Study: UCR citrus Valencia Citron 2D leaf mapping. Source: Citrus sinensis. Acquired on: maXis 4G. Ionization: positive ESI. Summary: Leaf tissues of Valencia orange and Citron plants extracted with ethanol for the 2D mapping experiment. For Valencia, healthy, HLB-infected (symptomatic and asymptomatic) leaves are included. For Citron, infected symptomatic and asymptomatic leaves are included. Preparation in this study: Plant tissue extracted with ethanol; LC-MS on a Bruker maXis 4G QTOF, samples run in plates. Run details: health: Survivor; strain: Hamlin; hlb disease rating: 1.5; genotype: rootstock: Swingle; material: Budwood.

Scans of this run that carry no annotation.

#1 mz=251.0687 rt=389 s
180.936	8
191.939	8
205.985	10
208.115	7
214.990	10
226.958	6
229.085	10
230.921	7
234.129	15
235.150	7
248.939	9
251.070	100

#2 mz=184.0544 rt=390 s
102.071	10
115.999	12
116.974	15
123.019	13
131.973	12
147.038	14
157.063	16
159.969	24
161.038	29
170.042	100
172.967	15
179.045	14
182.054	12
184.053	13

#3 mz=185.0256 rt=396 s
124.041	9
128.955	10
142.044	11
148.047	12
153.041	14
161.037	82
167.998	10
169.974	10
170.043	100
172.021	12
174.959	10
179.019	15
179.049	30
182.054	12

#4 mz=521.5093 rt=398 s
199.097	12
265.081	16
267.098	19
281.084	14
292.110	14
337.274	100
338.262	20
401.114	11
432.425	15
485.927	12
486.530	14
507.496	46
508.011	12
519.022	14

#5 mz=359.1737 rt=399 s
121.100	4
131.004	6
149.016	5
156.037	17
165.045	6
182.025	4
228.059	7
237.058	5
278.147	5
293.053	4
352.359	4
353.160	6
357.139	4
359.172	100

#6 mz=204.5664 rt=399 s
158.039	16
159.978	13
162.134	14
169.056	15
178.059	100
180.987	14
181.051	16
186.811	15
187.068	66
190.068	42
192.076	55
193.058	27
201.074	87
202.069	18

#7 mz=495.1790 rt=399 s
251.067	100
267.099	59
268.109	6
269.083	11
270.077	9
271.003	6
285.113	17
286.121	7
354.879	6
364.823	6
387.137	8
425.311	7
480.977	7
492.709	7

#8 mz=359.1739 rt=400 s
95.085	11
140.027	7
156.036	21
237.066	8
268.894	6
278.146	6
279.045	6
290.896	6
293.056	10
293.075	7
303.054	6
337.205	6
344.345	10
359.176	100

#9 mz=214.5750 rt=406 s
152.033	15
152.954	16
155.082	18
159.082	17
161.038	63
167.067	22
170.045	67
182.048	25
191.046	27
193.057	100
194.064	20
203.068	49
212.072	73
213.044	16

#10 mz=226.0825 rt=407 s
81.045	25
115.059	31
158.965	30
175.041	100
176.042	28
184.037	25
187.045	37
194.065	30
203.064	52
207.049	31
207.986	45
212.074	44
213.056	51
215.075	49

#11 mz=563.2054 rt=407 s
335.127	100
336.129	18
337.108	10
339.049	4

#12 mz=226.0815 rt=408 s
90.975	38
133.029	20
135.007	25
147.114	26
159.047	28
160.034	18
170.073	19
175.043	100
185.063	28
187.043	58
193.946	23
202.062	23
203.980	24
214.062	33

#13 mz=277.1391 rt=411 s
84.959	8
131.000	7
149.012	5
152.952	6
156.037	17
192.032	4
195.028	5
198.962	5
213.923	6
229.991	8
234.952	12
235.960	5
252.964	8
277.141	100

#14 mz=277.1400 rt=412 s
95.085	7
147.031	6
156.038	14
206.980	4
211.982	5
216.971	5
231.092	5
234.927	4
234.959	6
253.006	5
266.075	6
275.075	5
275.214	4
277.138	100

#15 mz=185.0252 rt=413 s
133.025	26
145.123	26
152.033	21
159.968	23
161.039	30
162.005	32
163.004	19
163.118	23
170.044	86
172.966	28
173.043	21
179.050	100
180.019	36
182.047	20

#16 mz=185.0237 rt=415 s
132.020	24
133.043	41
142.990	30
143.080	22
151.037	26
160.984	30
161.040	81
162.006	27
167.085	28
170.044	100
171.040	44
172.967	40
181.965	22
182.051	37

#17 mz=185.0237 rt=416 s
134.944	15
141.036	12
142.987	12
152.031	23
152.064	14
161.019	11
161.049	21
161.973	9
167.137	10
170.043	100
179.050	42
180.052	11
181.013	11
182.052	27

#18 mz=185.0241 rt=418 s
84.960	21
125.987	13
143.003	16
145.060	16
160.799	14
161.038	100
170.042	32
172.965	15
173.031	16
175.975	15
178.981	16
179.043	62
182.051	28
183.073	12

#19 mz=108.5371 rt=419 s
77.998	28
81.032	34
87.003	100
95.029	34
96.010	50

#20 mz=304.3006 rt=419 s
90.978	8
91.060	10
155.021	7
192.950	8
212.232	25
213.059	7
258.019	8
268.933	7
272.073	23
272.286	8
283.042	7
290.099	22
295.119	8
304.301	100

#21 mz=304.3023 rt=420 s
128.063	14
139.029	10
159.022	10
182.068	10
212.241	49
259.094	20
275.061	11
276.062	12
281.076	57
282.082	10
287.240	14
290.045	15
290.082	10
304.298	100

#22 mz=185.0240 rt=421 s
117.978	30
119.956	24
142.048	20
142.984	64
151.995	22
159.030	23
161.039	66
163.075	23
169.087	21
170.046	87
173.044	34
174.967	24
179.044	100
180.015	31

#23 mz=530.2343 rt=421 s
123.080	4
150.096	4
171.013	4
217.046	4
369.842	4
377.088	4
394.442	4
427.196	5
429.207	4
456.433	4
460.281	4
484.121	4
505.242	6
530.234	100

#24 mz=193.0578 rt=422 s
101.950	11
115.052	15
135.045	13
146.028	10
159.043	10
161.033	19
168.057	14
169.044	11
170.018	16
170.043	100
171.014	19
175.040	14
179.045	31
191.054	13

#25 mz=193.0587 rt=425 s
129.073	15
145.017	17
146.953	17
150.011	11
152.029	15
152.805	15
153.972	11
157.066	11
161.038	48
170.044	81
170.996	11
182.046	14
191.052	15
193.058	100

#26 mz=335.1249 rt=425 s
108.091	44
150.064	50
157.100	46
166.868	50
169.024	54
229.091	100
257.041	46
275.014	48
293.910	61
294.915	57
305.234	44
312.094	65
312.938	67
335.121	89

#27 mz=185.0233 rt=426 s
98.987	14
142.986	19
144.002	15
144.989	14
151.115	24
154.964	20
161.037	93
161.180	20
166.078	17
169.166	16
170.041	100
179.009	22
179.047	49
179.976	14

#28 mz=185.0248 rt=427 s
116.996	11
142.041	11
142.984	16
161.037	27
161.971	14
162.007	19
163.009	13
170.040	100
171.052	12
173.057	16
179.044	29
180.018	23
181.034	20
182.050	24

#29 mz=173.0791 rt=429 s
84.961	19
132.005	69
150.013	97
154.075	15
161.032	41
168.993	26
170.044	59
173.078	100

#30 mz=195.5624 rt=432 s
114.952	10
129.075	11
134.012	9
135.047	12
152.030	32
161.036	25
170.041	100
172.040	16
173.043	11
174.974	20
179.045	20
182.057	26
182.091	12
193.060	48
